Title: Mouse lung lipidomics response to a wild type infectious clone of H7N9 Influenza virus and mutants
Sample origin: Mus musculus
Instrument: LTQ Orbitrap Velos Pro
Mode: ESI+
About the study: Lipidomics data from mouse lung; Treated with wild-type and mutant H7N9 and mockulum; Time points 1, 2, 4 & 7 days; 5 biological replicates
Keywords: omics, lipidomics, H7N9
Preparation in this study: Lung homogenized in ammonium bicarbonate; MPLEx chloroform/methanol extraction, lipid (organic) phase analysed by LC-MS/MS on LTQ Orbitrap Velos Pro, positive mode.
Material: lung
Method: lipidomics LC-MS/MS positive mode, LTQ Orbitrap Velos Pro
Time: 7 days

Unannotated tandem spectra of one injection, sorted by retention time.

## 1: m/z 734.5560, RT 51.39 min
	183.9913 [100]
	184.9720 [25]
	185.9933 [10]
	675.5590 [1]

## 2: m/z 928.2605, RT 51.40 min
	357.1261 [18]
	431.1332 [28]
	520.1597 [16]
	568.5125 [18]
	586.7324 [19]
	651.7776 [17]
	878.0996 [13]
	891.6698 [12]
	893.3221 [100]
	910.7490 [22]

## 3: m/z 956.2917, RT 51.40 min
	355.3133 [32]
	356.1274 [28]
	357.1393 [50]
	358.1602 [32]
	430.2661 [34]
	431.2432 [100]
	432.1272 [31]
	613.8755 [50]
	892.2241 [30]
	893.2695 [58]

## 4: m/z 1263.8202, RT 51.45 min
	613.7161 [14]
	614.7582 [12]
	630.7539 [9]
	631.8831 [22]
	632.6913 [12]
	793.9296 [12]
	954.8287 [13]
	955.9247 [20]
	956.9331 [100]
	971.8763 [9]

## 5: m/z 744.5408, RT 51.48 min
	184.0393 [7]
	560.5210 [2]
	575.5892 [21]
	601.6267 [9]
	602.6450 [16]
	603.5762 [100]
	604.2084 [6]
	683.6948 [2]
	684.5658 [17]
	685.5337 [14]

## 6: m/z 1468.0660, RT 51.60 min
	123.8609 [5]
	153.1587 [5]
	184.0722 [100]
	185.0759 [13]
	533.2981 [5]
	560.8796 [5]
	1223.4537 [5]
	1244.9392 [5]
	1258.7024 [6]
	1297.3698 [20]

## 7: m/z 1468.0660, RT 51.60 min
	708.5737 [31]
	720.7989 [47]
	721.6663 [42]
	733.7509 [77]
	734.7003 [65]
	735.7281 [82]
	736.7627 [55]
	746.7920 [60]
	747.7493 [100]
	748.7449 [39]

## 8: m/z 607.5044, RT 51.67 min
	135.1280 [3]
	221.2660 [3]
	261.2263 [3]
	267.3073 [4]
	277.2606 [3]
	279.2856 [100]
	280.2101 [5]
	309.3004 [4]
	551.4637 [21]
	589.5792 [15]

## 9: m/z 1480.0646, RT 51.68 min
	720.5906 [59]
	721.6866 [98]
	722.6190 [62]
	723.6201 [41]
	747.7239 [20]
	758.6998 [35]
	759.5868 [100]
	760.6238 [71]
	761.5464 [54]
	774.6568 [23]

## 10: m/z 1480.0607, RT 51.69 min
	720.7028 [40]
	721.6812 [75]
	722.6539 [55]
	734.8514 [19]
	735.7592 [11]
	747.7729 [11]
	758.7654 [40]
	759.6843 [100]
	760.6390 [56]
	1421.1669 [12]

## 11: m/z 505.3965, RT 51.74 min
	184.1446 [29]
	221.1935 [16]
	281.1559 [43]
	282.2036 [18]
	283.1373 [54]
	417.1211 [23]
	445.4395 [21]
	460.3771 [58]
	487.5153 [100]
	488.4453 [26]

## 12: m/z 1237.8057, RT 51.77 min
	605.7693 [34]
	606.6683 [17]
	655.2743 [14]
	758.7290 [27]
	767.8525 [45]
	857.8121 [17]
	928.8853 [20]
	929.9642 [67]
	930.8519 [100]
	1220.0221 [24]

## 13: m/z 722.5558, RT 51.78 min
	124.9990 [3]
	184.0721 [100]
	185.0758 [25]
	186.0765 [11]

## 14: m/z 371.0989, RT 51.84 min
	116.9674 [48]
	149.0439 [8]
	195.0347 [75]
	266.9973 [18]
	268.9480 [5]
	268.9769 [6]
	281.0498 [8]
	285.0079 [100]
	299.0598 [12]
	355.0676 [7]

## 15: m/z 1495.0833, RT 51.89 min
	735.9407 [26]
	746.6357 [26]
	747.7465 [33]
	748.6853 [100]
	762.5516 [26]
	763.6471 [30]
	931.5421 [29]
	1291.9006 [31]
	1436.2948 [28]
	1453.9393 [35]

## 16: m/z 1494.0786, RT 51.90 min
	733.6332 [25]
	734.7111 [30]
	735.6475 [21]
	746.5645 [68]
	747.6313 [100]
	748.6372 [65]
	758.6749 [15]
	759.6819 [14]
	760.6866 [38]
	761.6355 [29]

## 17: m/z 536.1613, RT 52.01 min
	149.0440 [56]
	167.0544 [13]
	221.0830 [13]
	223.0622 [11]
	281.0496 [78]
	299.0601 [100]
	341.0161 [11]
	344.9744 [24]
	359.0267 [16]
	415.0345 [46]

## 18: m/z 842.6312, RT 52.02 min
	146.9812 [7]
	184.0720 [100]
	207.0509 [7]
	281.0465 [8]
	377.0853 [5]
	657.5698 [24]
	659.4956 [11]
	701.5474 [6]
	752.4297 [4]
	827.9094 [4]

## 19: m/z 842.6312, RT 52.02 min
	655.6931 [4]
	656.6080 [6]
	657.5972 [48]
	659.5084 [2]
	701.6245 [13]
	782.6700 [5]
	783.5697 [16]
	784.6180 [100]
	785.6886 [1]
	824.6583 [4]

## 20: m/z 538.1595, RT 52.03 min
	281.0316 [9]
	282.0099 [5]
	283.0070 [13]
	504.1494 [2]
	505.1263 [40]
	520.2158 [6]
	521.1483 [100]
	521.7623 [4]

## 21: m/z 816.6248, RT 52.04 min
	184.0263 [100]
	550.4032 [18]
	631.6487 [85]
	632.5752 [3]
	675.5809 [23]
	732.6245 [3]
	756.5938 [37]
	757.5861 [30]
	758.6539 [45]
	798.6840 [10]

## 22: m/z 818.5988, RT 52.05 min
	184.0867 [100]
	508.5505 [2]
	633.7152 [4]
	635.6183 [3]
	677.6355 [27]
	758.6696 [2]
	759.6144 [11]
	760.6665 [1]
	800.7479 [1]

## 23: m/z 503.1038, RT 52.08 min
	149.0440 [100]
	167.0545 [22]
	221.0831 [22]
	281.0496 [60]
	299.0601 [73]
	326.9638 [12]
	341.0163 [12]
	344.9744 [44]
	359.0269 [17]
	415.0345 [37]

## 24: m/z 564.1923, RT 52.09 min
	135.0352 [18]
	251.2841 [24]
	307.3189 [24]
	433.4898 [16]
	445.2173 [44]
	519.2759 [57]
	529.1282 [15]
	534.6254 [43]
	545.6317 [58]
	546.5592 [100]

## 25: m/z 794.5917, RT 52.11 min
	183.9912 [100]
	184.9743 [18]
	186.0272 [5]
	611.4932 [3]
	653.5463 [1]
	734.4714 [1]
	735.5620 [13]

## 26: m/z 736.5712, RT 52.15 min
	183.9977 [100]
	184.9886 [26]
	186.0169 [10]

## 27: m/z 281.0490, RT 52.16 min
	163.0825 [4]
	203.2343 [10]
	207.0345 [6]
	209.0481 [6]
	221.1696 [5]
	235.2737 [20]
	245.2512 [18]
	263.1587 [100]
	264.3286 [7]
	265.0063 [10]

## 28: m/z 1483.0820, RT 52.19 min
	734.6826 [47]
	735.7230 [79]
	736.6630 [98]
	737.7189 [40]
	746.7566 [31]
	747.7444 [84]
	748.6821 [100]
	749.6589 [54]
	762.7302 [12]
	1424.2954 [15]

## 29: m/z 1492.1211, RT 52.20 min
	734.6404 [89]
	746.6654 [12]
	748.6693 [12]
	756.6520 [5]
	757.6835 [10]
	758.6469 [100]
	772.6431 [15]
	917.7080 [5]
	941.7086 [6]
	1433.2148 [5]

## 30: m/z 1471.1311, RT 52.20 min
	734.6538 [41]
	735.7030 [100]
	736.6663 [100]
	737.6292 [38]
	748.6600 [6]
	749.7579 [14]
	750.6599 [16]
	751.6556 [6]
	919.7004 [8]
	1412.2194 [7]

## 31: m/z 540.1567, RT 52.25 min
	149.0440 [81]
	151.0407 [57]
	283.0468 [79]
	285.0446 [30]
	300.0605 [28]
	301.0572 [100]
	302.0578 [33]
	303.0551 [42]
	346.9721 [29]
	348.9696 [31]

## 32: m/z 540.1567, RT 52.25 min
	281.0454 [2]
	282.1411 [3]
	283.0556 [11]
	284.1067 [4]
	285.0467 [4]
	506.2751 [2]
	507.1494 [39]
	507.7727 [2]
	522.2598 [5]
	523.1957 [100]

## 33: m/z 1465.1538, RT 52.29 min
	730.9788 [2]
	731.7000 [55]
	732.4551 [2]
	734.6564 [77]
	745.7854 [3]
	748.6506 [10]
	858.6863 [2]
	917.7106 [100]
	918.4677 [4]
	1406.3116 [2]

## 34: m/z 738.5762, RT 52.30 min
	124.9991 [4]
	127.0032 [1]
	184.0723 [100]
	185.0759 [46]
	186.0766 [45]
	187.0801 [11]
	188.0809 [2]

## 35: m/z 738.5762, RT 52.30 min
	184.0081 [100]
	185.0086 [47]
	186.0265 [54]
	187.0422 [15]
	188.0492 [2]
	480.4959 [1]
	481.4206 [1]
	499.4766 [2]
	679.6595 [13]

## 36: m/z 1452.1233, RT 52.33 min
	716.6488 [6]
	717.7349 [10]
	718.6387 [100]
	732.6520 [12]
	734.6390 [69]
	735.6672 [10]
	736.6614 [5]
	748.6506 [16]
	917.7000 [10]
	1393.1720 [6]

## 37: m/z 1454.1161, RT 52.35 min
	718.6692 [20]
	719.6478 [37]
	720.6649 [100]
	733.9858 [9]
	734.6556 [87]
	735.6400 [24]
	736.6484 [13]
	748.6997 [15]
	749.7567 [6]
	1395.1984 [10]

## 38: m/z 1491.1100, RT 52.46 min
	551.6781 [3]
	573.5439 [14]
	574.5454 [9]
	697.5459 [18]
	698.5697 [14]
	748.7253 [9]
	749.7382 [12]
	756.6226 [90]
	757.6411 [100]
	758.7366 [4]

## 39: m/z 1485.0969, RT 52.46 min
	734.7065 [56]
	735.6069 [43]
	736.7504 [32]
	737.7426 [27]
	748.6890 [24]
	749.6420 [38]
	750.7172 [100]
	751.6111 [53]
	767.7013 [12]
	768.8237 [18]

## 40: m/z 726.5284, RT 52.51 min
	331.3438 [2]
	361.2968 [15]
	362.2711 [41]
	363.2813 [26]
	364.2434 [65]
	365.2503 [100]
	366.2813 [57]
	367.2798 [2]
	706.6711 [2]
	708.5657 [42]

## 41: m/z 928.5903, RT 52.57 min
	353.1883 [24]
	586.6840 [57]
	604.6595 [23]
	612.3949 [46]
	745.7216 [20]
	856.6573 [26]
	869.8252 [51]
	892.9363 [66]
	896.9268 [23]
	910.6259 [100]

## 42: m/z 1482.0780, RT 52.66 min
	734.6600 [47]
	735.6787 [60]
	736.7563 [32]
	746.6375 [40]
	747.6606 [65]
	748.6495 [100]
	749.7783 [13]
	761.7608 [19]
	1114.9325 [11]
	1423.0499 [10]

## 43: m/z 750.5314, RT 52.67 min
	184.0722 [100]
	185.0758 [5]
	186.0778 [3]
	198.0878 [10]
	199.0933 [2]
	361.2706 [5]
	364.2598 [2]
	386.2751 [3]
	387.2867 [14]
	567.5092 [3]

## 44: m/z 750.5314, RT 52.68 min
	184.0289 [21]
	361.2657 [25]
	364.3171 [100]
	365.3191 [25]
	386.3499 [11]
	387.3265 [54]
	390.2533 [81]
	609.5962 [99]
	691.6864 [20]
	732.6039 [35]

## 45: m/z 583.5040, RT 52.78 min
	203.1651 [10]
	269.1727 [21]
	277.2647 [6]
	279.2025 [100]
	285.2079 [14]
	305.2806 [7]
	425.4603 [7]
	509.5641 [12]
	547.5590 [7]
	565.5436 [33]

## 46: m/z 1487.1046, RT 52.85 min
	735.7939 [6]
	748.7510 [8]
	750.7333 [13]
	752.7661 [15]
	753.7286 [27]
	756.7010 [9]
	1119.5834 [9]
	1120.4536 [100]
	1212.0789 [8]
	1220.4956 [6]

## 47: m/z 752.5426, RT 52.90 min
	362.3793 [21]
	363.3925 [19]
	364.3221 [45]
	365.2659 [57]
	366.2999 [36]
	388.3149 [29]
	390.3357 [67]
	391.3108 [100]
	392.3272 [51]
	734.7532 [79]

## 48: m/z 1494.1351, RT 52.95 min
	734.6375 [94]
	735.6438 [9]
	748.6324 [13]
	758.6851 [6]
	759.6915 [8]
	760.6654 [100]
	774.6642 [14]
	917.6868 [6]
	943.8002 [5]
	1435.2095 [6]

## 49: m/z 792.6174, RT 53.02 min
	183.9937 [19]
	606.8133 [1]
	607.6760 [6]
	651.5848 [100]
	652.5312 [2]
	733.7522 [2]
	734.6309 [50]
	774.7083 [2]

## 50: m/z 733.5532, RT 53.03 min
	184.0942 [100]
	267.1782 [10]
	449.6759 [10]
	551.3672 [9]
	552.8063 [10]
	690.8025 [2]

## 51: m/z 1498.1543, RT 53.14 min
	98.9834 [1]
	124.9991 [4]
	184.0721 [100]
	185.0757 [20]
	186.0764 [11]
	187.0802 [1]
	198.0875 [2]

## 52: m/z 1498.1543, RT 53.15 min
	734.7129 [25]
	735.6279 [70]
	736.6415 [79]
	737.6484 [59]
	750.7036 [17]
	760.6957 [21]
	761.6449 [61]
	762.6508 [100]
	763.6534 [68]
	764.6937 [31]

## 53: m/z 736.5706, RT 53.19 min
	124.9991 [3]
	184.0722 [100]
	185.0759 [25]
	186.0767 [10]

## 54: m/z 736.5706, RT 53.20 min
	184.0297 [100]
	185.0300 [30]
	186.0349 [12]
	497.4384 [2]

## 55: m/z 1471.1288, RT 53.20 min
	734.6779 [41]
	735.6820 [100]
	736.6943 [83]
	737.6979 [42]
	748.7064 [6]
	749.6847 [13]
	750.7164 [18]
	751.7452 [6]
	919.7195 [8]
	1412.2791 [7]

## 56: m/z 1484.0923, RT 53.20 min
	566.5042 [11]
	721.6075 [20]
	734.5956 [100]
	735.6334 [65]
	736.6788 [34]
	748.6348 [46]
	749.9186 [35]
	750.6295 [75]
	763.7472 [12]
	764.7461 [11]

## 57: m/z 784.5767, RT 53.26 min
	184.0051 [32]
	185.0116 [1]
	599.6019 [3]
	600.5570 [15]
	601.5767 [7]
	723.6903 [10]
	724.5861 [100]
	725.5046 [44]
	726.1813 [2]

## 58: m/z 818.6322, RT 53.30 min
	184.1090 [21]
	633.6499 [7]
	635.7153 [2]
	677.6207 [47]
	757.7207 [2]
	758.7649 [8]
	759.6826 [11]
	760.6898 [100]
	761.6427 [2]
	800.7097 [4]

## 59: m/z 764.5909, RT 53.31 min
	104.1062 [1]
	124.9990 [4]
	127.0038 [1]
	184.0721 [100]
	185.0758 [36]
	186.0765 [41]
	187.0800 [9]
	188.0800 [1]

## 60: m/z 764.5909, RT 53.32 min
	184.0077 [100]
	185.0257 [46]
	186.0327 [46]
	186.9992 [11]
	188.0098 [3]
	508.3855 [1]
	623.5752 [7]
	705.6360 [3]
	721.5341 [3]
	746.6954 [3]
